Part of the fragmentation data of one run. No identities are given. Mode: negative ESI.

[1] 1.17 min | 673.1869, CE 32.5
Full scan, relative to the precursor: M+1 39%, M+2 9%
56.9453  11
87.0855  12
90.1127  12
92.1017  16
510.1671  26
518.6781  14
518.7549  18
529.1414  26
601.1660  100

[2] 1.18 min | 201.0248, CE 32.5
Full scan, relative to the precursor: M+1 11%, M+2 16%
59.0123  100
157.0345  10
201.0249  17

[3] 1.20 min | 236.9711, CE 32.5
59.0123  100
60.0155  6
79.9558  62
106.9794  10
194.9810  5
209.9475  7

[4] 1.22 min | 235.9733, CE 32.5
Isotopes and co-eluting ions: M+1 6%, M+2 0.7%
59.0123  100
191.9830  7

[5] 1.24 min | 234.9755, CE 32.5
59.0123  100
190.0403  5
207.9523  7

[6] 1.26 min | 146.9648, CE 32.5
61.9869  100

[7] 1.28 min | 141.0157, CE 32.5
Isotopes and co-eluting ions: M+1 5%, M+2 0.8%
59.0123  100

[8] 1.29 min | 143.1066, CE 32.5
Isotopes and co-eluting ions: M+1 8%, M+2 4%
57.0330  2
59.0122  5
61.0164  2
71.0486  1
83.0485  3
85.0029  26
97.0644  3
99.0801  3
99.9241  1
115.9195  4
125.0598  3
136.0368  1
143.1065  100

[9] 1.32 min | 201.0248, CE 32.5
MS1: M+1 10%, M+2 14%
59.0124  100
157.0345  6
201.0250  18

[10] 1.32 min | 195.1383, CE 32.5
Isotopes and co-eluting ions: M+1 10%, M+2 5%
66.0146  6
79.9632  7
148.8597  9
151.1952  8
176.8948  14
195.1384  100

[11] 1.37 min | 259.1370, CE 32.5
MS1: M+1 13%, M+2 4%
59.0122  100
61.9823  29
65.9421  29
92.8797  36

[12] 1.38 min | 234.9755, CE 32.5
59.0123  100
207.9514  7

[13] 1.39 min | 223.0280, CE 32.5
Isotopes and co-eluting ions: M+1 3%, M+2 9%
53.9924  1
59.0123  2
59.8934  1
74.9892  5
86.0290  1
96.9237  2
157.9682  2
195.1390  2
206.9980  2
223.0277  100

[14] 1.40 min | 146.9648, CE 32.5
61.9868  100

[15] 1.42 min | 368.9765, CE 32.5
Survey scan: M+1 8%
92.0995  17
168.9882  100
190.9591  12
262.9460  14
306.1934  13

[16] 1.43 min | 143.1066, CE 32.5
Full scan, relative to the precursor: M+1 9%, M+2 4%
59.0122  4
60.0479  1
61.0166  2
65.9178  1
71.0487  2
83.0489  2
85.0028  23
97.0643  2
99.0801  7
115.9196  3
125.0589  2
141.0591  1
143.1065  100

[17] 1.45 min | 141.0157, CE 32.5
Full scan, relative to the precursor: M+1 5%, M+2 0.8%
59.0124  100

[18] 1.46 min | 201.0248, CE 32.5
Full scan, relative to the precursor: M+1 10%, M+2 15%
59.0124  100
157.0345  10
201.0248  18

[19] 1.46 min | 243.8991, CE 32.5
61.9869  100
115.9199  5
197.9051  29
215.8287  4
243.8999  12

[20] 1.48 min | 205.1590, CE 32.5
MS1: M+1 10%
109.8618  1
162.8919  3
196.1975  1
205.1591  100

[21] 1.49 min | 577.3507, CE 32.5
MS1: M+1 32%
59.0124  4
277.1809  24
299.1628  100

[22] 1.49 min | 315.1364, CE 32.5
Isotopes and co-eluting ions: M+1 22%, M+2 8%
59.0436  1
90.9913  1
92.1006  4
176.2133  1
231.1744  4
279.1799  1
315.1369  100

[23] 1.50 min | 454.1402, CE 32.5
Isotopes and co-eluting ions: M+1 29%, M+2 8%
59.0124  75
92.1007  14
133.9410  10
161.8925  15
175.9514  51
205.1596  13
233.1896  10
277.1805  80
394.1196  100
422.0751  17

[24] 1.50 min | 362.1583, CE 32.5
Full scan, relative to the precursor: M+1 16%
61.9869  100
362.1583  5

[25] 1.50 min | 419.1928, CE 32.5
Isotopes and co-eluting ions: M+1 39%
59.0123  35
92.1022  16
159.0140  80
277.1793  77
278.2723  14
293.9395  14
359.1726  86
359.2136  15
377.1827  37
415.4895  16
419.1936  100

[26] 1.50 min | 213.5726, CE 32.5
55.5654  62
56.1162  67
56.7053  68
58.2587  59
60.5382  62
92.0998  100

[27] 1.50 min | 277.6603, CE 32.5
59.0124  100
205.1591  26
233.1907  19

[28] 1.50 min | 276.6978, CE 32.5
85.0906  96
191.8079  89
221.2340  100

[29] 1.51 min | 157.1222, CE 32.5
59.0124  10
92.1006  4
97.9298  2
98.9378  11
113.0958  4
113.9249  42
114.9327  5
157.1223  100

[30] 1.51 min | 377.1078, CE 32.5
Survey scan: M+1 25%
92.1001  12
99.9243  31
100.9321  25
115.9193  66
116.9271  74
156.9592  5
229.1589  7
231.1750  100
257.1538  15
315.1058  19
359.0958  72
377.1058  37

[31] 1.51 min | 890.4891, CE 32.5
92.1014  30
172.1469  11
175.9512  21
248.9977  12
250.2595  13
277.1815  17
549.9518  13
601.7939  13
612.2884  100

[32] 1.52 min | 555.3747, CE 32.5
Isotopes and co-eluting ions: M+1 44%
53.9016  29
57.0073  29
58.0036  29
92.1033  100
111.1236  35
123.1024  35
262.3190  38
277.1814  85

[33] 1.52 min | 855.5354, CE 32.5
159.0138  40
263.0902  35
277.1829  32
402.9557  39
577.3370  41
725.1175  39
855.5325  100

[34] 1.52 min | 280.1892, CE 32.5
59.0124  19
60.0157  8
61.0166  15
62.0199  2
92.0992  1
123.1357  1
206.1621  4
207.1659  3
208.1685  3
234.1937  2
236.1995  3
280.1895  100

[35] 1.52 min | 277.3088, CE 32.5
59.0124  100
205.1592  30
233.1902  17

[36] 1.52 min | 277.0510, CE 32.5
59.0124  100
92.1005  11
205.1594  27
233.1909  31

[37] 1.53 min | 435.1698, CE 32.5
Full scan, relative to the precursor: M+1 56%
59.0123  29
61.9872  6
87.0968  6
127.1569  8
291.0298  7
375.1487  100

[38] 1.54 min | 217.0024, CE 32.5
59.0123  100
174.9914  38
217.0020  18

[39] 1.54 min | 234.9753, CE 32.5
59.0124  100
207.9516  7

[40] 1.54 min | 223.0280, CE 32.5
74.9893  4
92.1019  4
195.1377  3
223.0277  100

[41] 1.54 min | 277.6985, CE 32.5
59.0124  100
69.0312  6
92.1004  10
205.1595  24
233.1909  18

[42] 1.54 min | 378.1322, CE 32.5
61.9869  100
63.8851  24
115.9194  28
261.1633  27
272.3155  27
327.7421  29

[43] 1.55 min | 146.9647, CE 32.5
61.9869  100

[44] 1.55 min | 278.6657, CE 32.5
59.0123  100
60.0156  21
92.0983  5
92.1033  6
206.1627  22
234.1936  18

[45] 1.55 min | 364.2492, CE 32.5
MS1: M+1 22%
57.9455  20
57.9555  19
59.0124  100
70.8811  19
115.8875  21
125.0991  20
137.0957  21
310.0932  21
364.2500  66

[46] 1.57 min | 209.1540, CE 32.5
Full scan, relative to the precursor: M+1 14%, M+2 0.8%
184.0732  1
209.1540  100

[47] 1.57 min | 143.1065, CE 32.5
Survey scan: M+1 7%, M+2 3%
57.9300  1
59.0123  4
71.0487  3
72.9086  1
80.9779  1
82.9402  2
83.0486  2
85.0029  19
97.0646  3
99.0800  7
115.9195  6
125.0594  4
143.1065  100

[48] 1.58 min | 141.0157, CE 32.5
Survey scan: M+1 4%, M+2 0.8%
59.0123  100

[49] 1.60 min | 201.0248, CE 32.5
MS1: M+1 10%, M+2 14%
59.0123  100
157.0346  8
201.0248  15

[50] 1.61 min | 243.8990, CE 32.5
61.9869  100
197.9054  32
243.9000  13

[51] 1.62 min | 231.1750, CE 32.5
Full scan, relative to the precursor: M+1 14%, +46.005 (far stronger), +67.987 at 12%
52.0308  2
130.8546  3
231.1748  100

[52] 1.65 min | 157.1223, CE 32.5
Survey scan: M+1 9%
57.0332  2
59.0123  26
60.0158  1
62.0249  1
85.0647  2
98.9377  3
113.0956  4
113.9249  17
118.1580  2
157.1222  100

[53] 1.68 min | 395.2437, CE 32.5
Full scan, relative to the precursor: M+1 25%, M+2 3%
59.0123  100
135.0650  16
177.0758  10
277.1808  28
395.2437  36

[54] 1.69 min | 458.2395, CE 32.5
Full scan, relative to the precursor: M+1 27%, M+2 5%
61.9869  100

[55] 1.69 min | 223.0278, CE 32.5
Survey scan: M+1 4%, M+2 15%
74.9892  5
82.0023  5
106.8873  5
145.9467  5
223.0277  100

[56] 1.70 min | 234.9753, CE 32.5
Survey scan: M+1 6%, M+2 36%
59.0123  100
207.9513  6

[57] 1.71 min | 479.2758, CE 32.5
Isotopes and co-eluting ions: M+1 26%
83.0235  100
92.0995  6
143.0871  6
170.8228  6
194.8496  6
263.8164  5
304.8608  6

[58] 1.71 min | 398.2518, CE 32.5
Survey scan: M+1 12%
59.0123  100
60.0157  23
61.0165  23
69.0299  10
92.0977  11
92.1024  17
135.0652  16
146.0083  13
174.8601  10
176.9690  11
267.2801  10
279.1890  11
280.1893  19
398.2518  73

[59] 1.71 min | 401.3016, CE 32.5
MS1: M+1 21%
59.0123  98
102.0545  100
179.1756  6
344.8319  7

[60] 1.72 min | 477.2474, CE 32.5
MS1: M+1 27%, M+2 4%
59.0123  100
92.0999  15
135.0658  14
177.0772  11
215.2073  10
217.0566  16
254.8434  11
277.1811  31
283.0641  11
320.3465  10
395.2444  80
425.1992  9
438.9558  10

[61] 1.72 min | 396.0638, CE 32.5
59.0124  100
60.0157  6
135.0647  12
136.0685  5
177.0759  7
260.1722  4
265.8260  4
277.1799  6
278.1848  16

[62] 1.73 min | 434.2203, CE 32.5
56.8891  73
59.9535  61
140.9149  82
299.7898  100

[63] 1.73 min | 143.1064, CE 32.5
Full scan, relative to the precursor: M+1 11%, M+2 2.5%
59.0123  5
61.0164  2
71.0487  3
77.9552  1
85.0029  21
97.0643  2
99.0801  3
99.9240  2
109.0750  2
115.9194  4
124.0996  2
125.0594  4
143.1065  100

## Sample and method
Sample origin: Homo sapiens
Acquired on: Thermo Q Exactive Orbitrap
Method: lipidomics, negative mode
Extract: MeOH:MeCN:H2O (5:3:2)
Material: cultured CD34+-derived reticulocytes
Project: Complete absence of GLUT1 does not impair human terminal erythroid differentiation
